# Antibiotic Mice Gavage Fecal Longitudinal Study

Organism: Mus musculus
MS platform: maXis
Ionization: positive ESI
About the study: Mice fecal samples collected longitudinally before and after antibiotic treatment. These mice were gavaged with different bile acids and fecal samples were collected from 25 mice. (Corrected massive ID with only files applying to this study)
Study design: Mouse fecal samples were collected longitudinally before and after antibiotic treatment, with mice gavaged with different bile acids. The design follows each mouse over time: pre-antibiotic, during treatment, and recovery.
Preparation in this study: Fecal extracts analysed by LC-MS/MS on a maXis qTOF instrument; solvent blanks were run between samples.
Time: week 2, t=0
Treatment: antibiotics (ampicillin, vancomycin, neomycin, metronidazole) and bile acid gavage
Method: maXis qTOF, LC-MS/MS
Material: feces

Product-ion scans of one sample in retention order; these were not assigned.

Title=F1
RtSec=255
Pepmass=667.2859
# mz|RA [%]
145.0284|11
167.0680|4
175.0350|3
177.0536|100
178.0560|12
179.0613|4
181.0838|4
201.0516|5
205.1227|6
209.0791|23
210.0865|6
231.0662|4
265.1554|3
291.1278|4
337.2500|3
$$$$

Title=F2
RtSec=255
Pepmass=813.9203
# mz|RA [%]
91.0447|6
127.0384|5
147.0472|5
173.0941|4
173.1282|5
177.0594|7
207.0723|10
208.0652|10
229.1585|6
265.1605|5
291.0883|6
315.0874|5
338.2547|5
347.1916|4
369.1230|7
441.2107|4
455.1399|6
462.2651|42
463.2590|6
480.2793|100
481.2878|25
482.2710|10
496.1466|5
498.2935|52
499.2880|13
500.2982|5
516.2930|9
773.3954|5
$$$$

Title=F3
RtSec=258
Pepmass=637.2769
# mz|RA [%]
145.0265|20
149.0609|4
177.0530|100
178.0581|17
179.0682|5
207.0634|7
213.1226|4
217.1080|5
219.0606|3
229.1588|3
231.0622|4
263.1406|5
462.2710|4
538.2281|3
$$$$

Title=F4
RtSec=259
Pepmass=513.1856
# mz|RA [%]
126.0225|17
144.0818|5
145.0276|26
147.1161|3
177.0540|100
178.0577|9
185.1298|4
208.0645|6
209.1318|4
211.1469|4
213.1624|4
225.1618|3
227.1415|6
227.1750|3
319.2430|5
335.2388|3
337.2540|8
353.2518|6
462.2632|11
$$$$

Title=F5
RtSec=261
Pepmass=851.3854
# mz|RA [%]
147.0434|7
177.0535|100
178.0542|9
235.1405|33
248.1285|4
261.1195|4
265.1520|81
266.1554|14
291.1352|7
292.1376|4
411.1894|42
412.1921|10
441.2018|39
442.2010|11
$$$$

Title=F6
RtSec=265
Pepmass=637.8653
# mz|RA [%]
86.0971|16
171.1543|11
177.0555|18
186.1247|8
199.1437|19
199.1805|67
200.1828|10
207.0650|17
209.0807|8
227.1738|100
228.1806|31
234.1107|8
247.1172|8
250.1191|10
264.1450|7
271.0583|7
285.1543|7
312.2237|15
326.2021|13
326.2450|45
327.2527|8
376.2199|7
425.3108|21
426.3220|15
443.2406|8
447.2962|9
475.2957|7
635.3480|7
$$$$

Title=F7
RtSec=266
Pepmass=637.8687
# mz|RA [%]
171.1515|18
175.0932|6
177.0515|12
181.0473|8
186.1244|8
188.0366|7
199.1421|15
199.1795|48
200.1478|11
200.1785|6
207.0627|9
213.1293|8
214.1332|6
227.1758|100
228.1783|16
263.1384|9
281.2219|7
326.2456|64
327.2310|7
327.2508|10
344.1820|6
397.2374|7
397.3165|9
425.3086|29
475.2921|12
503.3075|8
560.3751|7
636.2738|7
$$$$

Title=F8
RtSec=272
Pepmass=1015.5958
# mz|RA [%]
154.0130|5
177.0594|9
208.0677|6
337.2516|13
338.2539|5
416.2529|5
462.2663|95
463.2658|44
464.2550|5
465.2913|4
479.2785|5
480.2733|100
481.2799|23
482.2798|14
483.2865|5
498.2111|7
498.2896|86
499.2386|6
499.2936|25
500.2920|10
501.3026|6
516.3019|44
517.2957|7
518.1786|4
538.2865|6
554.2509|6
562.1943|4
1015.6029|6
$$$$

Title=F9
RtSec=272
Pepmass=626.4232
# mz|RA [%]
106.0667|7
115.0873|7
126.0223|6
160.0409|10
167.0730|7
181.0534|11
187.1473|5
191.0724|9
199.1799|6
201.0634|6
216.1321|14
223.1030|7
227.1754|9
235.1013|7
259.0717|10
298.2098|14
333.0940|10
337.2453|10
338.2511|11
462.2612|17
477.9929|6
512.3453|6
541.0141|11
542.0135|6
609.4230|5
623.0313|100
624.0310|47
626.4255|21
$$$$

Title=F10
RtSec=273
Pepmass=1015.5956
# mz|RA [%]
106.0529|5
162.0561|8
177.0532|10
192.0699|6
193.0841|6
207.0665|8
264.0935|6
273.1585|5
334.1396|6
337.2500|20
386.2492|5
462.2696|100
463.2638|21
464.2756|9
465.2692|6
480.2785|84
481.2509|5
481.2913|24
482.2682|5
483.2800|6
498.2912|76
499.2964|22
500.2997|7
501.2964|12
506.2766|5
516.3013|55
518.2856|7
1015.5919|7
$$$$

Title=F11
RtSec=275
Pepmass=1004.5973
# mz|RA [%]
91.0547|5
152.0572|5
175.0501|5
190.0527|5
207.0599|6
208.0669|8
229.1539|36
233.1630|15
261.1610|20
300.0851|7
337.2472|5
374.2413|100
375.2406|25
376.2481|5
416.0910|5
460.2520|6
460.2927|5
462.2692|38
463.2652|12
480.2758|15
489.3074|86
490.3080|31
491.3015|5
498.2873|17
499.2879|9
516.2942|7
538.2704|7
605.3116|5
$$$$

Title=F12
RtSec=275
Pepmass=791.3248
# mz|RA [%]
147.0440|14
156.0711|6
166.0686|5
177.0578|13
207.0652|15
227.1003|9
318.1001|7
337.2488|22
381.1250|6
381.1667|6
415.1311|7
417.1598|6
451.2103|5
462.1963|5
462.2675|100
463.2698|24
464.2701|13
480.2797|40
481.2710|16
482.2829|6
489.2992|6
498.2852|21
509.3028|6
516.2941|7
538.2880|10
554.2335|7
788.3954|8
789.3965|7
$$$$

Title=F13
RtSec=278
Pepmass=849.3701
# mz|RA [%]
147.0448|36
162.0554|6
177.0541|97
178.0567|8
192.0672|6
208.0606|6
265.1566|8
323.0922|41
324.0934|11
326.2333|13
341.1044|6
352.1028|6
411.1996|16
413.2773|33
414.2764|9
437.1769|8
439.1866|100
440.1869|14
441.1970|8
536.2471|6
558.2249|5
585.2242|57
586.2327|20
587.2360|5
588.2377|5
615.2341|30
616.2432|12
849.3717|12
$$$$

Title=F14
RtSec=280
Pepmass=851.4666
# mz|RA [%]
147.0406|19
148.0449|9
163.0648|6
177.0545|45
179.0685|6
181.1272|7
207.0581|11
209.0826|13
227.1251|9
245.1801|10
282.1771|22
292.1234|9
308.2310|8
322.1172|6
323.0913|14
411.1986|19
412.2063|8
413.2731|100
414.2793|22
439.1869|60
440.1927|26
536.2355|11
573.2919|8
585.2204|23
607.2789|9
615.2282|27
616.2409|9
720.3748|23
$$$$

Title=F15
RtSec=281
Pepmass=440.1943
# mz|RA [%]
145.0264|24
147.0446|4
149.0619|4
177.0536|100
178.0578|20
201.0479|5
203.1119|3
248.1264|3
265.1538|9
301.1749|4
319.1860|14
320.1871|4
323.0933|3
$$$$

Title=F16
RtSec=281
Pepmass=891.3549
# mz|RA [%]
145.0496|8
177.0546|100
178.0588|18
181.0508|26
208.0669|13
217.0830|10
233.0817|24
235.0933|14
247.0999|9
265.1503|7
291.1309|80
292.1404|20
299.1431|9
381.1308|7
382.1338|14
387.1420|22
390.1389|7
403.1198|12
413.1240|16
415.1305|13
563.1924|12
565.2092|12
566.2059|7
579.1835|23
581.1921|10
591.1791|12
610.2110|9
873.3471|7
$$$$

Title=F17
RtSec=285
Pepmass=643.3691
# mz|RA [%]
147.0432|40
177.0561|64
178.0592|11
181.0472|32
191.0706|22
204.1010|30
207.0594|13
213.1196|10
234.1111|47
235.1154|17
263.1415|16
275.1784|12
305.1833|32
322.2101|36
323.2111|18
395.2949|24
396.2926|10
413.3017|21
414.3095|13
450.2392|11
468.2455|37
469.2472|25
480.2473|29
481.2513|10
498.2574|100
499.2679|19
553.3013|15
571.3208|41
$$$$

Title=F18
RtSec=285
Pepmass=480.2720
# mz|RA [%]
104.1053|3
123.0810|3
123.1150|4
126.0238|3
147.1175|8
151.0752|100
152.0791|4
156.0798|5
163.0724|5
175.0758|23
175.1176|3
177.0539|6
177.0911|9
178.0610|5
184.0738|14
191.1073|28
193.0862|3
197.1261|3
217.0864|8
247.0931|4
271.1665|6
289.1833|9
306.1768|3
337.2477|3
372.1956|4
$$$$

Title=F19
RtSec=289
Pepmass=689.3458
# mz|RA [%]
105.0711|6
126.0217|46
146.0599|63
147.0653|9
147.1176|8
173.0962|8
173.1306|7
174.0560|41
175.1241|8
177.0574|15
178.0519|7
185.1349|6
189.1283|6
192.0629|100
193.0702|17
213.0778|6
263.1361|6
314.1355|6
318.1377|5
319.2423|8
337.2503|18
338.2602|6
355.2498|12
356.2724|6
373.2808|11
462.2728|17
480.2880|13
689.3409|7
$$$$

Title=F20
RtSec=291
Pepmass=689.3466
# mz|RA [%]
120.0891|7
126.0218|20
127.0217|6
145.1013|6
146.0610|41
147.0711|5
147.1139|5
165.0960|5
174.0567|32
184.0706|12
191.1499|7
192.0655|100
193.0682|10
194.0683|8
197.0801|7
208.0628|6
263.1367|5
271.1586|8
337.2519|18
338.2569|8
355.2536|13
356.2479|5
400.2400|6
428.2352|5
462.2677|19
463.2654|6
480.2700|11
511.3135|7
$$$$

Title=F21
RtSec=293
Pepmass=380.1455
# mz|RA [%]
105.0344|22
106.0396|9
106.0659|30
114.0355|24
118.0649|6
120.0780|8
128.0535|7
132.0828|8
142.0305|7
157.0773|10
160.0419|100
161.0469|5
163.0917|5
172.0403|5
177.1665|6
191.0858|6
197.0783|7
201.0689|14
209.0921|7
217.0635|5
243.1118|7
259.0666|17
263.0840|10
281.0973|6
286.1348|6
306.0826|5
307.1136|6
333.0861|20
$$$$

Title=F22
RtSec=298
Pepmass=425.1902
# mz|RA [%]
115.0764|5
119.0489|9
145.0280|24
145.0500|7
147.0451|40
148.0326|9
149.0494|5
155.0641|6
160.0450|9
172.0767|5
175.1592|5
177.0537|100
182.0971|7
197.1281|6
201.0518|6
203.1441|8
249.1272|8
255.1843|5
257.1948|7
301.2402|5
307.1085|8
308.0673|8
325.1095|23
326.1157|6
352.0824|6
354.2790|8
406.3047|6
422.1585|12
$$$$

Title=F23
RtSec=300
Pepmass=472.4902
# mz|RA [%]
91.0555|6
106.0655|31
114.0371|34
160.0431|100
161.0446|14
163.0870|6
165.0886|6
174.0642|9
177.0490|5
179.1386|6
189.0701|10
201.0682|22
205.1104|5
213.0585|6
217.0630|7
241.1604|7
259.0674|14
277.1877|5
279.1119|9
283.1974|6
299.1389|8
324.1391|9
325.1292|5
333.0882|18
361.2382|7
379.2520|5
407.3177|5
470.3152|10
$$$$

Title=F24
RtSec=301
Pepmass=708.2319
# mz|RA [%]
106.0622|23
150.0607|13
160.0431|100
161.0468|11
177.0542|17
191.0840|11
257.1735|8
324.1335|18
327.1208|7
327.1978|7
328.1254|7
333.0946|41
334.1173|8
335.0891|7
335.1147|7
337.2540|7
346.2749|8
381.1516|10
462.2700|10
463.2678|9
483.1732|7
514.2224|9
541.2039|8
687.7674|10
699.2115|9
704.3253|9
705.2239|7
706.3436|9
$$$$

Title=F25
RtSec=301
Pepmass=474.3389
# mz|RA [%]
85.0302|11
95.0869|14
106.0658|85
107.0865|11
114.0389|33
118.0668|11
119.0719|10
130.0493|19
137.0952|18
145.0811|12
160.0427|100
161.0432|16
163.0854|12
165.0895|11
173.0696|22
173.1302|11
174.0570|12
177.1280|10
189.0684|15
191.0858|17
201.0654|25
210.0886|11
213.0669|19
259.0692|16
277.2148|14
299.1374|12
333.0873|16
474.3380|20
$$$$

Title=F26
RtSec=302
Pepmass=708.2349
# mz|RA [%]
143.1133|10
160.0411|56
174.0520|10
175.0688|10
177.0520|12
191.0860|17
207.0635|9
208.0608|23
261.1577|9
295.2322|8
324.1423|15
325.1536|10
333.0896|13
337.2517|14
338.2621|8
351.1125|7
462.2654|100
463.2719|41
464.2578|12
480.2899|9
514.2091|8
540.1995|15
571.2394|9
669.3326|12
670.3206|13
687.3313|10
705.3041|9
705.3956|8
$$$$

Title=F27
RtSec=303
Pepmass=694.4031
# mz|RA [%]
138.0977|4
143.0827|3
164.0691|5
169.1305|5
177.0561|8
178.0611|4
185.0927|13
195.1135|4
215.1383|100
216.1369|5
217.1621|3
243.1503|4
302.1711|32
303.1775|4
315.1351|3
325.1678|3
368.1708|3
377.2743|3
389.2131|6
444.1120|4
469.7428|3
485.2714|4
520.2652|6
522.3049|3
528.2974|3
613.3581|4
615.3862|3
691.3825|4
$$$$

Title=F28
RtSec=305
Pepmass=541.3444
# mz|RA [%]
103.0522|11
116.0693|11
120.0798|14
130.0677|11
138.0938|23
144.0967|12
175.0733|12
177.0581|18
207.1543|21
233.1590|11
235.1409|23
245.1941|11
251.1754|100
252.1756|25
263.1415|12
263.1997|13
273.1853|12
279.1664|31
280.1744|31
285.0776|11
344.2573|12
427.2452|16
439.2943|35
451.3043|14
457.3033|31
469.3073|13
487.3120|21
541.3490|13
$$$$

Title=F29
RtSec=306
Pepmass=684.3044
# mz|RA [%]
126.0229|20
149.1378|8
151.0727|100
175.0783|25
177.0922|11
177.1265|15
191.1053|29
191.1749|9
192.1051|10
203.1050|12
205.1237|16
208.0643|9
217.0802|13
218.0860|11
231.1377|7
233.1858|11
234.0758|22
245.1848|7
247.0979|20
259.0706|9
290.1422|16
333.0850|8
358.2031|34
359.2028|13
370.2000|21
383.2609|8
508.2675|32
509.2761|16
$$$$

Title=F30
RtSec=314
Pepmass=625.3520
# mz|RA [%]
269.1931|4
331.9563|4
393.2793|4
393.9684|6
415.9672|4
447.3156|4
455.9852|4
477.9842|10
540.0092|19
541.0178|5
558.0115|5
622.0298|100
623.0327|34
623.3271|5
$$$$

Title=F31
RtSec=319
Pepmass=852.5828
# mz|RA [%]
344.2568|3
359.2296|7
361.2810|50
362.2841|13
365.3130|10
379.2934|100
380.2982|17
381.3015|4
$$$$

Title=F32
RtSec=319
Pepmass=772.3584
# mz|RA [%]
120.0814|5
123.1157|4
145.0926|4
149.1348|6
167.0732|7
177.0573|11
182.0550|4
197.0794|100
198.0878|17
199.1232|4
203.1017|4
207.1722|4
212.0984|5
213.1308|4
221.2267|4
235.0800|4
271.1642|4
287.2419|4
291.2021|5
293.1886|4
305.1268|4
312.1678|5
348.2915|4
355.2253|4
453.2797|5
596.3176|5
597.2480|4
675.3442|4
$$$$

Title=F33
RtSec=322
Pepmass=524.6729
# mz|RA [%]
91.0604|7
104.1084|10
106.0666|47
114.0368|9
122.0274|12
159.1144|8
160.0430|100
162.0396|7
165.0907|20
174.0692|9
175.1477|9
196.0564|8
201.0663|10
208.1103|16
296.1379|9
333.0911|46
334.0956|15
345.2042|13
346.2025|12
348.2533|16
350.2328|8
353.1524|11
381.1521|10
488.3215|9
490.3472|7
492.2646|8
506.3269|15
508.3358|11
$$$$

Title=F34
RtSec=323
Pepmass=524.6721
# mz|RA [%]
106.0669|22
114.0428|6
160.0425|100
161.0461|5
162.0357|5
174.0603|5
177.0528|6
184.0702|7
191.0799|10
201.0637|18
208.1070|8
213.0585|5
214.0693|5
259.0644|12
260.0797|5
267.1539|6
287.0742|6
296.1427|5
333.0908|18
334.0918|8
336.1412|5
349.2919|10
367.2990|15
381.1506|9
398.1826|5
407.1383|6
424.3438|5
506.3332|17
$$$$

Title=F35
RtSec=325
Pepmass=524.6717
# mz|RA [%]
106.0650|16
114.0375|7
116.0729|4
160.0425|100
161.0470|5
191.0759|5
201.0684|8
208.1101|10
217.0619|4
259.0662|8
293.1327|5
333.0895|29
334.0936|6
336.1289|4
381.1570|4
438.1731|4
$$$$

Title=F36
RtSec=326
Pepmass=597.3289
# mz|RA [%]
86.1001|9
109.1040|4
116.0701|7
119.0863|5
126.0237|5
139.1103|7
141.0264|5
159.1292|5
162.0543|5
163.0758|7
165.0887|5
177.0597|5
198.0922|6
210.0907|65
228.1019|10
231.1187|5
238.0840|100
239.0883|19
256.0948|18
257.1017|5
273.2235|5
285.2557|5
308.2124|6
323.1747|45
324.1668|7
341.2483|5
345.2505|7
351.1758|10
$$$$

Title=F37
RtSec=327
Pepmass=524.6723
# mz|RA [%]
106.0656|18
107.0687|6
114.0375|3
160.0421|100
161.0451|5
191.0760|4
197.0812|4
201.0648|10
208.1067|7
209.1069|4
217.0586|3
241.0618|4
259.0664|7
260.0707|3
293.1409|5
296.1413|5
324.1334|5
333.0887|34
334.0951|9
335.0821|4
350.1111|4
381.1525|5
393.1482|3
407.1392|3
438.1793|4
506.3188|4
522.3523|5
$$$$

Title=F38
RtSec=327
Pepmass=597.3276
# mz|RA [%]
111.1251|4
116.0681|4
133.1010|4
149.1360|4
152.0581|3
168.1056|4
177.0554|5
197.0805|100
198.0882|3
210.0515|4
210.0856|11
211.1106|3
228.1024|4
229.1551|4
238.0811|30
239.0884|4
256.0706|4
256.0959|14
295.1775|3
299.2336|5
323.1781|14
351.1750|7
$$$$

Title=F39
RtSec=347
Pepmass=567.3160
# mz|RA [%]
86.0978|5
116.0700|4
141.0198|4
151.0746|21
163.1481|4
170.0972|6
191.1046|6
198.0913|62
199.0986|8
217.0788|4
226.0870|100
227.0883|15
229.1568|9
311.1729|5
339.1708|7
340.1778|3
358.2473|3
$$$$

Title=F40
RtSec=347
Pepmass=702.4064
# mz|RA [%]
107.0838|6
116.0724|12
134.1070|6
165.0939|6
221.1517|7
230.1520|7
271.1422|6
287.1693|13
313.0833|6
315.1542|6
317.2489|8
331.1471|6
333.0744|8
333.1225|7
333.1778|100
334.1846|34
335.1868|10
338.2393|8
361.1796|9
367.1720|6
368.1060|7
384.2255|7
402.2444|7
446.2641|9
474.2570|18
526.3727|9
699.4265|7
700.4153|8
$$$$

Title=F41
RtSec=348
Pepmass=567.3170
# mz|RA [%]
109.0614|7
109.1028|6
111.0838|6
116.0708|12
117.0705|8
135.0505|7
147.0440|7
151.0790|13
161.1297|7
167.0660|7
175.0685|6
175.1435|7
177.0562|7
191.1059|7
192.1140|6
198.0918|94
199.0985|16
203.1791|6
205.1531|7
213.1243|6
226.0851|100
227.0881|26
229.1575|6
240.0670|8
283.1755|7
337.1960|6
339.1683|18
340.1754|7
$$$$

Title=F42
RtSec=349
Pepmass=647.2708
# mz|RA [%]
81.0707|5
109.1053|6
115.0382|6
155.1086|5
161.1296|4
162.0845|5
205.0972|11
206.0956|5
255.1123|10
279.2300|8
280.2299|7
286.1281|6
299.1393|100
300.1425|12
301.1176|16
327.1303|8
329.1530|8
335.2210|20
337.2329|39
351.1287|4
383.1606|9
411.1543|4
413.1722|5
441.1668|9
443.1888|13
444.1673|5
473.3237|6
647.2688|18
$$$$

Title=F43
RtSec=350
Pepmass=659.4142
# mz|RA [%]
120.0660|4
123.1153|4
126.0291|4
128.0295|4
135.1170|4
157.1391|4
165.0894|9
166.0919|7
176.1563|5
177.0554|8
211.0781|4
217.1013|4
256.1579|4
293.1638|5
313.1417|4
333.1933|4
381.3159|4
390.1984|4
417.3360|5
431.2973|4
439.0229|4
480.3210|6
481.3283|10
485.3263|4
485.3645|4
657.3602|4
657.4060|4
659.4137|100
$$$$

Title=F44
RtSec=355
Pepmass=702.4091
# mz|RA [%]
86.0974|4
116.0685|5
229.1563|4
287.1718|11
333.1132|3
333.1790|100
334.1816|20
446.2714|5
474.2584|8
$$$$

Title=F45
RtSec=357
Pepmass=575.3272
# mz|RA [%]
86.0940|6
120.0832|6
124.1194|5
130.0643|5
131.0883|5
133.0997|5
141.0195|8
147.1171|5
149.0551|6
158.0971|7
159.1082|7
161.1301|8
165.0885|10
172.1135|6
173.0966|6
173.1188|8
219.0601|5
229.1511|7
238.1765|6
249.1845|5
271.1777|100
272.1815|12
299.1752|33
319.1865|15
347.1752|9
381.3126|5
399.2465|30
400.2510|6
$$$$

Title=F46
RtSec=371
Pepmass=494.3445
# mz|RA [%]
85.0281|20
86.0971|13
117.0663|6
120.0796|27
121.0847|7
123.0448|57
124.0474|5
137.0571|9
144.1058|17
165.0573|8
167.0785|5
173.1502|5
184.0714|100
188.1397|6
191.0357|6
219.1481|14
220.1478|7
239.1031|5
247.1219|8
251.1483|5
259.1880|5
267.1473|13
296.1881|5
305.2432|9
333.2453|49
334.2414|18
435.2936|8
494.3491|39
$$$$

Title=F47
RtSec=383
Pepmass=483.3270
# mz|RA [%]
86.0967|4
104.1084|16
124.9997|7
184.0727|100
185.0773|4
308.2928|13
309.2970|6
$$$$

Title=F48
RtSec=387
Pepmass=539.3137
# mz|RA [%]
104.1075|49
146.9818|9
337.2713|6
483.2487|100
484.2535|8
$$$$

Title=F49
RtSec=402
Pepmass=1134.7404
# mz|RA [%]
104.1080|4
184.0698|7
496.3392|100
497.3422|31
498.3330|3
518.3168|17
519.3262|3
$$$$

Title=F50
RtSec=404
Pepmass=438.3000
# mz|RA [%]
95.0848|4
105.0716|5
144.1027|4
155.0098|9
266.2826|100
267.2860|19
284.2928|23
285.2997|3
364.2582|4
$$$$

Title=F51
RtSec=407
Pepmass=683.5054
# mz|RA [%]
148.0038|2
165.0882|2
187.1037|1
193.1573|3
213.0844|2
214.1440|2
249.0732|2
290.0710|2
298.2666|2
359.1420|2
396.2319|2
429.3299|2
535.1031|2
680.4569|2
681.4829|2
683.5067|100
$$$$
